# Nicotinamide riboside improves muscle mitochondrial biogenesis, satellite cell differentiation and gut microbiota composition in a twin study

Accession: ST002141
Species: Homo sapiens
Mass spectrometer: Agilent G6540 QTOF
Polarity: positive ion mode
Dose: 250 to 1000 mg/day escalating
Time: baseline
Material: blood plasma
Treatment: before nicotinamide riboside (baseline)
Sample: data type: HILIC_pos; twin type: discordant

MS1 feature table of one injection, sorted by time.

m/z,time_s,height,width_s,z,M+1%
172.956,623,4.8e2,17,-,-
312.238,623,4.7e2,4,-,-
225.128,623,4.4e2,4,-,-
195.184,623,3.9e2,6,-,-
114.091,624,4.5e2,21,-,-
211.087,624,4.2e2,10,-,-
155.080,624,5.7e2,8,-,-
227.176,624,5.5e2,12,-,-
298.223,624,4.9e2,12,-,-
413.264,624,4.8e2,4,-,-
408.367,624,4.5e2,5,-,-
273.253,624,4.4e2,19,-,-
226.157,624,4.1e2,4,-,-
178.107,625,5.1e2,12,-,-
272.232,625,3.9e2,10,-,-
203.064,626,5.6e2,29,-,-
350.328,626,4.7e2,7,-,-
325.200,626,4.6e2,4,-,-
64.016,626,9.7e2,5,-,-
239.083,626,4.7e2,13,-,-
372.344,626,4.1e2,6,-,-
90.935,626,4.0e2,13,-,-
235.000,627,7.1e2,7,-,-
468.388,627,5.1e2,10,-,-
322.283,627,4.0e2,6,-,-
152.099,627,4.0e2,12,-,-
384.402,628,7.6e2,38,-,-
300.202,628,4.1e2,6,-,-
239.149,629,1.1e3,20,-,-
208.133,629,8.8e2,7,-,-
310.311,629,3.9e2,7,-,-
226.163,629,6.8e2,5,-,-
179.127,630,8.7e2,35,-,-
210.169,630,3.9e2,6,-,-
199.130,631,7.3e2,21,-,-
209.140,631,6.9e2,9,-,-
243.288,631,4.1e2,17,-,-
152.102,631,4.9e2,3,-,-
234.956,631,4.0e2,6,-,-
115.086,632,5.2e2,13,-,-
240.180,632,4.8e2,8,-,-
295.212,632,1.4e3,13,-,-
279.164,632,5.4e2,6,-,-
237.170,634,1.8e3,20,-,-
214.252,634,3.8e2,27,-,-
119.090,635,1.3e3,15,-,-
309.227,635,9.6e2,19,-,-
142.097,635,9.5e2,4,-,-
196.154,635,7.4e2,6,-,-
196.126,635,9.8e2,23,-,-
281.196,635,7.4e2,29,-,-
141.101,635,3.9e2,17,-,-
223.154,636,1.4e3,32,-,-
182.137,636,6.0e2,6,-,-
222.113,637,1.2e3,50,-,-
437.345,637,9.9e2,20,-,-
123.086,637,9.2e2,26,-,-
165.111,637,7.8e2,17,-,-
143.117,637,5.3e2,12,-,-
236.150,637,4.8e2,6,-,-
139.122,637,1.2e3,8,-,-
279.159,637,5.1e2,15,-,-
298.222,637,4.2e2,4,-,-
422.331,637,4.1e2,5,-,-
150.112,638,1.1e3,4,-,-
312.361,638,5.3e2,10,-,-
209.101,638,4.5e2,10,-,-
364.339,638,4.2e2,6,-,-
237.232,639,7.0e2,7,-,-
134.116,639,4.1e2,10,-,-
193.143,639,1.4e3,9,-,-
209.138,639,1.1e3,21,-,-
309.230,639,7.4e2,7,-,-
152.100,640,5.3e2,16,-,-
284.206,640,5.3e2,8,-,-
325.200,640,4.1e2,7,-,-
251.185,640,1.1e3,18,-,-
234.999,640,6.3e2,6,-,-
155.083,640,6.3e2,12,-,-
129.102,640,5.3e2,13,-,-
227.175,640,4.9e2,14,-,-
103.050,640,4.6e2,7,-,-
235.092,640,4.2e2,10,-,-
148.097,641,4.0e2,2,-,-
168.123,642,2.1e3,32,-,-
239.150,642,1.2e3,15,-,-
707.490,642,6.7e2,4,-,-
182.985,642,1.2e3,65,-,-
132.102,642,9.7e2,22,-,-
336.323,642,9.0e2,8,-,-
563.468,642,5.6e2,3,-,-
196.152,642,5.1e2,5,-,-
89.060,643,5.8e2,9,-,-
422.351,643,4.1e2,5,-,-
522.596,643,4.6e2,7,-,-
193.929,643,3.9e2,6,-,-
114.066,643,3.8e2,8,-,-
111.055,644,6.7e2,17,-,-
742.623,644,4.5e2,6,-,-
698.593,644,4.3e2,4,-,-
550.626,645,4.9e2,4,-,-
593.599,645,4.9e2,13,-,-
780.633,645,3.9e2,9,-,-
812.702,646,4.3e2,4,-,-
172.956,647,6.2e2,15,-,-
395.355,648,6.4e2,6,-,-
294.206,648,5.8e2,5,-,-
147.054,649,4.7e2,4,-,-
700.627,650,9.0e2,7,1,53
469.395,650,4.1e2,9,-,-
139.048,650,4.7e2,18,-,-
683.599,651,8.6e2,3,1,48
453.395,651,6.9e2,6,-,-
148.112,651,4.4e2,4,-,-
768.706,651,4.2e2,8,-,-
794.718,651,4.5e2,8,-,-
822.753,651,4.5e2,12,-,-
150.127,651,4.1e2,10,-,-
129.102,651,3.9e2,5,-,-
820.735,652,4.0e2,5,-,-
277.200,653,4.8e2,10,-,-
836.767,653,3.9e2,7,-,-
325.200,654,5.3e2,9,-,-
824.766,654,4.7e2,8,-,-
288.287,654,4.4e2,3,-,-
796.735,654,4.3e2,11,-,-
823.757,654,5.0e2,5,-,-
429.340,654,4.5e2,6,-,-
848.772,654,4.3e2,10,1,58
123.055,655,5.9e2,12,-,-
243.206,655,5.1e2,5,-,-
838.780,655,4.1e2,6,-,-
251.187,656,4.1e2,10,-,-
149.023,656,4.4e2,13,-,-
902.817,656,4.4e2,12,1,70
243.208,656,4.2e2,5,-,-
137.071,657,6.6e2,7,-,-
392.290,657,5.6e2,16,-,-
297.242,657,5.0e2,15,-,-
440.380,657,4.6e2,4,-,-
334.312,658,5.9e2,8,-,-
675.676,659,9.9e2,13,-,-
262.254,659,4.8e2,8,-,-
206.192,659,4.0e2,7,-,-
196.126,659,4.1e2,10,-,-
349.293,659,3.8e2,6,-,-
234.222,660,6.8e2,8,-,-
422.348,660,5.6e2,5,-,-
161.071,660,4.2e2,4,-,-
363.312,661,5.3e2,12,-,-
181.131,661,4.4e2,4,-,-
162.126,661,3.9e2,6,-,-
234.097,662,5.4e2,12,-,-
283.283,662,4.7e2,6,-,-
208.168,662,4.5e2,12,-,-
605.388,663,7.8e2,15,-,-
234.220,663,7.2e2,4,-,-
354.338,663,5.2e2,8,-,-
513.416,664,1.0e3,6,-,-
676.675,664,5.0e2,31,-,-
393.322,664,4.5e2,12,-,-
645.497,664,4.2e2,16,-,-
294.205,664,5.4e2,9,-,-
277.199,665,7.3e2,19,-,-
372.347,665,4.5e2,12,-,-
209.134,665,4.0e2,4,-,-
165.112,665,3.9e2,6,-,-
279.162,665,7.2e2,13,-,-
211.087,665,5.9e2,10,-,-
228.229,665,5.0e2,7,-,-
782.568,665,4.2e2,18,-,-
213.146,665,4.0e2,6,-,-
378.323,666,8.0e2,16,-,-
256.173,666,4.6e2,15,-,-
379.327,666,4.3e2,7,-,-
604.385,667,1.4e3,25,-,-
363.308,667,6.7e2,7,-,-
672.524,667,4.7e2,23,-,-
313.328,667,4.5e2,4,-,-
295.227,667,4.4e2,13,-,-
309.297,667,9.0e2,37,-,-
566.567,667,7.4e2,6,-,-
152.118,667,6.9e2,10,-,-
410.348,667,5.3e2,6,-,-
746.563,667,4.8e2,13,-,-
172.134,667,4.4e2,18,-,-
364.308,668,6.7e2,15,-,-
245.194,668,6.4e2,10,-,-
462.322,668,5.6e2,16,-,-
341.357,668,4.5e2,4,-,-
268.229,668,4.3e2,9,-,-
358.093,668,8.4e2,15,-,-
440.379,668,4.5e2,4,-,-
601.471,669,7.4e2,12,-,-
200.165,669,6.8e2,16,-,-
224.132,669,6.0e2,7,-,-
242.215,669,4.5e2,10,-,-
110.060,669,4.0e2,18,-,-
354.334,670,6.9e2,4,-,-
319.284,670,6.4e2,20,-,-
585.474,670,5.7e2,15,-,-
285.298,670,1.2e3,18,-,-
290.284,670,6.8e2,17,-,-
334.311,670,5.3e2,7,-,-
196.129,670,4.8e2,10,-,-
311.182,670,4.7e2,10,-,-
659.508,670,4.5e2,10,-,-
176.146,670,3.8e2,7,-,-
234.097,671,9.1e2,3,-,-
133.076,671,5.0e2,20,-,-
243.134,671,5.0e2,18,-,-
498.402,671,4.7e2,13,-,-
107.070,671,4.2e2,26,-,-
169.085,671,4.2e2,8,-,-
178.159,672,6.8e2,17,-,-
288.253,672,4.2e2,2,-,-
629.504,672,4.1e2,18,-,-
206.190,672,8.9e2,5,-,-
251.185,672,7.7e2,8,-,-
256.228,672,5.8e2,9,-,-
382.334,672,5.7e2,8,-,-
760.581,672,5.4e2,27,-,-
508.546,672,5.1e2,17,-,-
711.209,672,4.1e2,39,-,-
208.169,672,3.9e2,15,-,-
322.283,673,6.8e2,7,-,-
272.224,673,4.1e2,10,-,-
344.229,673,3.9e2,12,-,-
406.203,673,3.9e2,15,-,-
227.175,673,1.3e3,12,-,-
337.324,673,8.4e2,7,-,-
758.571,673,7.6e2,19,-,-
313.328,673,5.1e2,2,-,-
572.460,673,4.9e2,24,-,-
283.175,673,4.6e2,10,-,-
716.550,673,3.9e2,21,-,-
213.147,674,7.5e2,4,-,-
659.515,674,6.0e2,4,-,-
256.178,674,4.9e2,4,-,-
352.313,674,4.7e2,7,-,-
272.258,674,4.6e2,13,-,-
547.400,675,7.3e2,18,-,-
354.335,675,7.1e2,8,-,-
224.127,675,6.5e2,17,-,-
410.346,675,5.3e2,5,-,-
223.989,675,4.9e2,6,-,-
372.350,675,4.4e2,7,-,-
378.324,675,8.8e2,8,-,-
125.070,675,4.4e2,7,-,-
437.370,676,5.3e2,7,-,-
408.333,676,4.9e2,8,-,-
396.334,676,4.2e2,6,-,-
164.143,676,5.3e2,22,-,-
122.055,677,1.4e3,21,-,-
372.275,677,8.7e2,6,-,-
213.143,677,7.4e2,18,-,-
347.314,677,6.2e2,7,-,-
147.056,677,4.7e2,7,-,-
216.194,677,4.5e2,9,-,-
319.287,677,4.1e2,5,-,-
244.264,677,4.1e2,7,-,-
258.205,677,3.8e2,7,-,-
322.285,678,8.7e2,8,-,-
214.181,678,7.7e2,31,-,-
124.039,678,6.0e2,6,-,-
440.373,678,5.5e2,9,-,-
359.096,678,4.7e2,8,-,-
123.055,678,4.7e2,18,-,-
195.185,678,7.7e2,33,-,-
300.203,678,5.2e2,7,-,-
170.117,678,5.1e2,6,-,-
211.169,678,4.0e2,15,-,-
363.311,679,1.0e3,39,-,-
198.186,679,6.3e2,8,-,-
149.023,679,4.2e2,12,-,-
463.327,679,3.8e2,5,-,-
294.209,679,3.8e2,12,-,-
226.179,680,1.8e3,45,-,-
195.148,680,1.2e3,8,-,-
237.232,680,7.2e2,17,-,-
688.521,680,6.7e2,15,-,-
245.196,680,5.4e2,10,-,-
410.351,680,5.0e2,10,-,-
305.268,680,4.3e2,7,-,-
344.227,680,3.8e2,4,-,-
209.162,681,7.6e2,14,-,-
223.152,681,5.0e2,5,-,-
149.071,681,4.2e2,26,-,-
227.172,681,1.8e3,27,-,-
193.143,681,7.4e2,18,-,-
341.356,681,4.7e2,6,-,-
542.433,681,3.8e2,4,-,-
110.059,682,3.9e2,6,-,-
333.300,683,1.1e3,24,-,-
422.348,683,6.4e2,6,-,-
672.526,683,6.2e2,11,-,-
172.169,683,5.7e2,24,-,-
171.149,683,5.2e2,29,-,-
396.357,683,4.6e2,21,-,-
89.060,683,6.7e2,16,-,-
239.082,684,1.2e3,37,-,-
454.374,684,6.8e2,20,-,-
251.186,684,5.6e2,3,-,-
272.259,684,4.3e2,11,-,-
294.247,684,5.4e2,9,-,-
352.323,684,5.3e2,9,-,-
318.025,684,4.6e2,4,-,-
281.247,684,4.5e2,11,-,-
138.102,684,4.4e2,19,-,-
514.421,684,3.8e2,6,-,-
279.158,685,6.5e2,20,-,-
114.055,685,5.4e2,13,-,-
125.071,685,4.4e2,10,-,-
167.154,685,4.2e2,10,-,-
266.221,686,6.9e2,10,-,-
645.495,686,5.2e2,13,-,-
759.570,686,4.8e2,3,-,-
144.138,686,4.7e2,12,-,-
283.174,686,4.5e2,9,-,-
437.371,686,4.5e2,9,-,-
328.214,686,4.2e2,5,-,-
343.295,686,4.0e2,6,-,-
305.269,686,3.8e2,12,-,-
169.085,686,7.6e2,4,-,-
300.201,686,6.1e2,5,-,-
208.169,686,6.1e2,4,-,-
288.253,686,5.4e2,14,-,-
484.406,686,5.1e2,6,-,-
356.075,686,4.4e2,10,-,-
183.101,686,4.0e2,7,-,-
208.135,687,5.7e2,3,-,-
350.292,687,5.1e2,9,-,-
235.132,687,4.7e2,5,-,-
306.279,687,3.8e2,3,-,-
538.538,687,8.4e2,32,-,-
181.170,687,6.5e2,15,-,-
156.138,687,6.3e2,9,-,-
223.216,687,5.9e2,12,-,-
213.145,688,7.6e2,9,-,-
256.228,688,4.3e2,14,-,-
406.199,688,4.2e2,6,-,-
193.146,689,6.4e2,7,-,-
218.077,689,5.6e2,16,-,-
352.317,689,5.4e2,7,-,-
440.379,689,5.5e2,3,-,-
266.224,690,8.8e2,10,-,-
498.406,690,8.2e2,2,-,-
152.117,690,7.6e2,15,-,-
277.200,690,7.1e2,10,-,-
230.174,690,5.3e2,7,-,-
369.347,690,4.9e2,24,-,-
396.351,690,4.4e2,6,-,-
243.207,690,1.1e3,13,-,-
176.143,690,6.9e2,26,-,-
408.330,690,5.7e2,28,-,-
211.089,690,5.3e2,6,-,-
234.098,690,5.3e2,6,-,-
172.098,690,4.6e2,13,-,-
547.403,691,5.4e2,9,-,-
394.315,691,4.7e2,4,-,-
200.200,691,4.5e2,12,-,-
629.501,691,4.4e2,18,-,-
133.077,692,5.6e2,12,-,-
150.076,692,5.4e2,9,-,-
200.164,692,4.9e2,7,-,-
216.194,692,4.4e2,10,-,-
235.135,692,4.4e2,6,-,-
153.102,692,4.0e2,4,-,-
381.340,692,8.8e2,29,-,-
325.201,692,7.0e2,20,-,-
676.676,692,4.3e2,6,-,-
454.369,693,5.9e2,4,-,-
312.163,693,4.5e2,5,-,-
152.101,693,4.0e2,5,-,-
378.323,694,9.1e2,5,-,-
319.284,694,7.0e2,21,-,-
198.187,694,5.7e2,5,-,-
144.139,694,4.7e2,12,-,-
498.414,694,4.3e2,6,-,-
407.336,694,4.1e2,9,-,-
195.150,695,1.3e3,4,-,-
337.327,695,7.0e2,24,-,-
256.176,695,5.2e2,26,-,-
183.147,695,4.4e2,7,-,-
89.069,695,4.1e2,4,-,-
746.560,695,5.4e2,20,-,-
318.026,695,4.8e2,8,-,-
244.262,695,4.5e2,24,-,-
349.295,695,4.3e2,18,-,-
356.316,695,3.8e2,13,-,-
137.070,696,8.7e2,9,-,-
213.142,696,6.3e2,7,-,-
628.502,697,6.6e2,4,-,-
344.226,697,6.0e2,7,-,-
147.091,697,4.1e2,4,-,-
209.163,697,6.3e2,9,-,-
364.308,697,5.1e2,7,-,-
138.102,697,5.0e2,6,-,-
453.348,697,4.5e2,9,-,-
356.079,697,4.0e2,9,-,-
